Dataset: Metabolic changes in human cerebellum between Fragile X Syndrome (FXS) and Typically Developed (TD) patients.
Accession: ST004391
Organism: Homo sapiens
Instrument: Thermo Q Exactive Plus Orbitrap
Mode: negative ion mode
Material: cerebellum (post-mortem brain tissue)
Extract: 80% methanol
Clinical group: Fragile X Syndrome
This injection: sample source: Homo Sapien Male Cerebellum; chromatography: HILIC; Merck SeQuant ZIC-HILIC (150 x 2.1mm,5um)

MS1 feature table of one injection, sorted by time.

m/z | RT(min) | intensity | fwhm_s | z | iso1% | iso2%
173.046 | 6.13 | 3.1e4 | 9 | - | - | -
213.143 | 6.13 | 3.0e4 | 9 | - | - | -
133.040 | 6.13 | 2.8e4 | 13 | - | - | -
123.019 | 6.13 | 2.8e4 | 15 | - | - | -
146.035 | 6.13 | 2.7e4 | 6 | - | - | -
190.073 | 6.13 | 2.7e4 | 6 | - | - | -
338.019 | 6.15 | 4.9e4 | 15 | 1 | 9 | -
110.975 | 6.15 | 2.4e4 | 23 | - | - | -
143.045 | 6.15 | 2.4e4 | 6 | - | - | -
204.913 | 6.15 | 2.2e4 | 20 | - | - | -
100.984 | 6.17 | 1.5e5 | 140 | - | - | -
95.984 | 6.17 | 3.7e4 | 98 | - | - | -
156.920 | 6.17 | 3.1e4 | 42 | - | - | -
256.094 | 6.17 | 3.0e4 | 13 | - | - | -
200.173 | 6.20 | 2.2e4 | 15 | - | - | -
369.061 | 6.20 | 2.8e4 | 9 | - | - | -
91.021 | 6.22 | 2.2e5 | 32 | - | - | -
148.060 | 6.22 | 6.5e4 | 189 | - | - | -
138.909 | 6.22 | 4.9e4 | 66 | - | - | -
103.014 | 6.22 | 2.9e4 | 15 | - | - | -
110.024 | 6.22 | 2.9e4 | 42 | - | - | -
200.895 | 6.22 | 2.6e4 | 34 | - | - | -
222.098 | 6.22 | 2.2e4 | 9 | - | - | -
121.028 | 6.25 | 2.2e5 | 12 | - | - | -
133.991 | 6.25 | 1.9e5 | 31 | - | - | -
292.167 | 6.25 | 1.1e5 | 18 | 1 | 13 | -
130.040 | 6.25 | 8.9e4 | 15 | - | - | -
110.035 | 6.25 | 4.4e4 | 25 | - | - | -
146.071 | 6.25 | 3.6e4 | 9 | - | - | -
262.987 | 6.25 | 8.2e4 | 12 | 1 | 12 | -
131.035 | 6.27 | 8.1e4 | 6 | - | - | -
161.893 | 6.27 | 6.1e4 | 217 | - | - | -
289.014 | 6.27 | 5.9e4 | 18 | 1 | 19 | -
107.024 | 6.27 | 5.7e4 | 18 | - | - | -
125.035 | 6.27 | 5.1e4 | 15 | - | - | -
172.062 | 6.27 | 3.7e4 | 4 | - | - | -
202.073 | 6.27 | 3.1e4 | 12 | - | - | -
213.089 | 6.27 | 2.5e4 | 7 | - | - | -
306.058 | 6.30 | 1.4e5 | 9 | 1 | 15 | -
148.051 | 6.30 | 1.1e5 | 15 | - | - | -
122.035 | 6.30 | 8.0e4 | 18 | - | - | -
133.051 | 6.30 | 8.0e4 | 9 | - | - | -
121.051 | 6.30 | 6.7e4 | 7 | - | - | -
147.067 | 6.30 | 6.6e4 | 13 | - | - | -
155.045 | 6.30 | 4.0e4 | 15 | - | - | -
177.077 | 6.30 | 3.8e4 | 7 | - | - | -
225.089 | 6.30 | 3.5e4 | 3 | - | - | -
184.062 | 6.30 | 3.1e4 | 19 | - | - | -
216.089 | 6.30 | 3.1e4 | 9 | - | - | -
489.078 | 6.30 | 3.0e4 | 10 | 1 | 21 | 46
210.078 | 6.30 | 2.9e4 | 16 | - | - | -
134.071 | 6.30 | 2.7e4 | 15 | - | - | -
146.035 | 6.30 | 2.6e4 | 6 | - | - | -
190.073 | 6.30 | 2.5e4 | 9 | - | - | -
161.082 | 6.30 | 2.3e4 | 16 | - | - | -
119.060 | 6.30 | 2.2e4 | 7 | - | - | -
138.019 | 6.30 | 2.2e4 | 34 | - | - | -
360.999 | 6.30 | 1.1e5 | 12 | 1 | 18 | -
90.932 | 6.32 | 2.1e5 | 9 | - | - | -
342.988 | 6.32 | 8.7e4 | 10 | - | - | -
153.030 | 6.32 | 8.5e4 | 18 | - | - | -
328.040 | 6.32 | 4.1e4 | 10 | 1 | 12 | -
97.039 | 6.32 | 3.5e4 | 28 | - | - | -
172.023 | 6.32 | 3.0e4 | 12 | - | - | -
196.903 | 6.32 | 2.5e4 | 13 | - | - | -
179.056 | 6.32 | 2.3e4 | 10 | - | - | -
113.034 | 6.32 | 2.3e4 | 18 | - | - | -
107.035 | 6.34 | 1.6e5 | 4 | - | - | -
265.044 | 6.34 | 5.7e4 | 11 | - | - | -
149.033 | 6.34 | 3.0e4 | 7 | - | - | -
213.149 | 6.34 | 2.7e4 | 35 | - | - | -
165.076 | 6.37 | 1.8e5 | 12 | 1 | 7 | -
244.130 | 6.37 | 6.7e4 | 13 | 1 | 18 | -
399.037 | 6.37 | 2.7e4 | 9 | - | - | -
180.033 | 6.37 | 2.4e4 | 10 | - | - | -
265.002 | 6.37 | 2.4e4 | 12 | - | - | -
185.092 | 6.39 | 1.9e5 | 16 | - | - | -
91.029 | 6.39 | 1.5e5 | 6 | - | - | -
120.065 | 6.39 | 1.3e5 | 38 | - | - | -
121.051 | 6.39 | 9.7e4 | 4 | - | - | -
131.035 | 6.39 | 9.3e4 | 6 | - | - | -
138.066 | 6.39 | 6.2e4 | 6 | - | - | -
171.040 | 6.39 | 5.6e4 | 13 | - | - | -
397.041 | 6.39 | 5.0e4 | 9 | - | - | -
94.029 | 6.39 | 2.9e4 | 38 | - | - | -
152.046 | 6.39 | 2.4e4 | 13 | - | - | -
201.124 | 6.39 | 2.4e4 | 10 | - | - | -
251.951 | 6.42 | 1.2e5 | 12 | - | - | -
151.030 | 6.42 | 4.8e4 | 12 | - | - | -
233.078 | 6.42 | 3.1e4 | 13 | - | - | -
245.078 | 6.42 | 3.0e4 | 10 | - | - | -
362.114 | 6.42 | 2.7e4 | 12 | - | - | -
326.088 | 6.44 | 1.9e5 | 12 | 1 | 14 | 2
236.004 | 6.44 | 1.0e5 | 16 | 1 | 4 | -
294.110 | 6.44 | 6.1e4 | 32 | - | - | -
477.218 | 6.44 | 3.1e4 | 13 | - | - | -
325.042 | 6.45 | 8.2e4 | 8 | 1 | 9 | -
290.945 | 6.45 | 5.3e4 | 13 | 1 | 12 | -
252.956 | 6.45 | 2.9e4 | 11 | - | - | -
224.946 | 6.45 | 2.8e4 | 10 | - | - | -
150.017 | 6.47 | 1.9e5 | 15 | - | - | -
173.007 | 6.47 | 1.7e5 | 12 | - | - | -
152.022 | 6.47 | 1.1e5 | 12 | - | - | -
108.019 | 6.47 | 7.4e4 | 16 | - | - | -
268.962 | 6.47 | 4.5e4 | 13 | - | - | -
213.000 | 6.47 | 4.4e4 | 13 | - | - | -
252.950 | 6.47 | 2.8e4 | 12 | - | - | -
224.956 | 6.47 | 2.6e4 | 12 | - | - | -
491.234 | 6.47 | 2.5e4 | 10 | 1 | 35 | -
316.152 | 6.47 | 2.3e4 | 45 | - | - | -
303.060 | 6.47 | 3.8e4 | 10 | - | - | -
286.189 | 6.49 | 2.2e5 | 21 | - | - | -
293.115 | 6.49 | 1.3e5 | 19 | - | - | -
248.957 | 6.49 | 7.1e4 | 12 | - | - | -
286.026 | 6.49 | 4.8e4 | 12 | - | - | -
188.981 | 6.49 | 3.2e4 | 12 | - | - | -
199.097 | 6.49 | 2.7e4 | 26 | - | - | -
139.006 | 6.49 | 2.3e4 | 23 | - | - | -
215.997 | 6.52 | 5.3e4 | 12 | - | - | -
463.203 | 6.52 | 3.3e4 | 12 | 1 | 32 | -
249.055 | 6.52 | 6.3e4 | 12 | - | - | -
115.039 | 6.54 | 1.2e5 | 34 | - | - | -
100.932 | 6.54 | 7.0e4 | 13 | - | - | -
190.001 | 6.54 | 4.8e4 | 12 | - | - | -
285.998 | 6.54 | 4.4e4 | 18 | - | - | -
233.992 | 6.54 | 4.1e4 | 10 | - | - | -
207.044 | 6.54 | 3.7e4 | 18 | - | - | -
296.074 | 6.54 | 3.6e4 | 9 | - | - | -
287.192 | 6.54 | 2.7e4 | 19 | - | - | -
294.118 | 6.54 | 2.5e4 | 20 | - | - | -
191.997 | 6.54 | 2.3e4 | 6 | - | - | -
103.014 | 6.54 | 2.3e4 | 15 | - | - | -
121.028 | 6.56 | 2.1e5 | 26 | - | - | -
174.977 | 6.56 | 4.9e4 | 10 | - | - | -
134.035 | 6.56 | 4.8e4 | 7 | - | - | -
175.062 | 6.56 | 3.6e4 | 6 | - | - | -
173.056 | 6.56 | 3.2e4 | 10 | - | - | -
116.931 | 6.56 | 3.0e4 | 6 | - | - | -
151.039 | 6.56 | 2.5e4 | 28 | - | - | -
172.006 | 6.56 | 2.5e4 | 7 | - | - | -
305.030 | 6.56 | 2.4e4 | 7 | - | - | -
364.084 | 6.56 | 2.3e4 | 8 | - | - | -
252.921 | 6.59 | 1.4e5 | 8 | - | - | -
148.051 | 6.59 | 8.0e4 | 6 | - | - | -
236.870 | 6.59 | 7.2e4 | 67 | - | - | -
91.029 | 6.59 | 7.1e4 | 9 | - | - | -
133.051 | 6.59 | 4.6e4 | 6 | - | - | -
118.040 | 6.59 | 4.4e4 | 7 | - | - | -
122.035 | 6.59 | 3.8e4 | 7 | - | - | -
242.079 | 6.59 | 2.4e4 | 9 | - | - | -
118.926 | 6.61 | 1.4e5 | 7 | - | - | -
238.870 | 6.61 | 1.3e5 | 117 | - | - | -
234.872 | 6.61 | 1.1e5 | 108 | - | - | -
215.103 | 6.61 | 7.8e4 | 20 | - | - | -
164.895 | 6.61 | 6.1e4 | 215 | - | - | -
170.081 | 6.61 | 2.4e4 | 16 | - | - | -
239.871 | 6.64 | 7.6e4 | 67 | - | - | -
187.097 | 6.64 | 5.6e4 | 76 | - | - | -
116.958 | 6.64 | 4.5e4 | 136 | - | - | -
122.024 | 6.64 | 2.5e4 | 55 | - | - | -
93.000 | 6.64 | 2.2e4 | 73 | - | - | -
214.898 | 6.66 | 2.6e4 | 15 | - | - | -
784.151 | 6.66 | 2.3e4 | 13 | - | - | -
240.871 | 6.69 | 1.7e5 | 119 | - | - | -
237.871 | 6.69 | 1.1e5 | 96 | - | - | -
225.099 | 6.69 | 8.4e4 | 13 | 1 | 12 | -
122.966 | 6.69 | 3.7e4 | 19 | - | - | -
200.895 | 6.69 | 2.8e4 | 13 | - | - | -
182.854 | 6.69 | 2.3e4 | 26 | - | - | -
216.033 | 6.69 | 2.3e4 | 9 | - | - | -
304.067 | 6.69 | 3.5e4 | 12 | - | - | -
171.077 | 6.71 | 2.7e4 | 25 | - | - | -
82.953 | 6.71 | 2.6e4 | 47 | - | - | -
107.035 | 6.73 | 1.8e5 | 4 | - | - | -
143.915 | 6.73 | 1.4e5 | 166 | - | - | -
132.056 | 6.73 | 1.2e5 | 9 | - | - | -
159.893 | 6.73 | 9.9e4 | 225 | - | - | -
136.051 | 6.73 | 5.6e4 | 6 | - | - | -
150.066 | 6.73 | 5.5e4 | 6 | - | - | -
148.051 | 6.73 | 5.5e4 | 6 | - | - | -
92.024 | 6.73 | 4.6e4 | 9 | - | - | -
122.035 | 6.73 | 3.4e4 | 7 | - | - | -
219.992 | 6.73 | 3.1e4 | 32 | - | - | -
114.018 | 6.73 | 3.1e4 | 7 | - | - | -
108.019 | 6.73 | 2.8e4 | 6 | - | - | -
110.024 | 6.73 | 2.6e4 | 13 | - | - | -
101.034 | 6.73 | 2.5e4 | 7 | - | - | -
137.891 | 6.73 | 2.4e4 | 32 | - | - | -
101.060 | 6.76 | 1.5e5 | 57 | - | - | -
231.976 | 6.76 | 3.0e4 | 7 | - | - | -
94.992 | 6.76 | 2.4e4 | 31 | - | - | -
133.991 | 6.78 | 1.9e5 | 10 | - | - | -
279.099 | 6.78 | 1.2e5 | 22 | - | - | -
116.923 | 6.78 | 3.1e4 | 6 | - | - | -
113.034 | 6.78 | 2.4e4 | 29 | - | - | -
151.039 | 6.78 | 2.4e4 | 12 | - | - | -
219.098 | 6.81 | 1.2e5 | 31 | - | - | -
244.987 | 6.81 | 7.3e4 | 12 | - | - | -
144.974 | 6.81 | 3.7e4 | 95 | - | - | -
358.108 | 6.81 | 3.5e4 | 19 | - | - | -
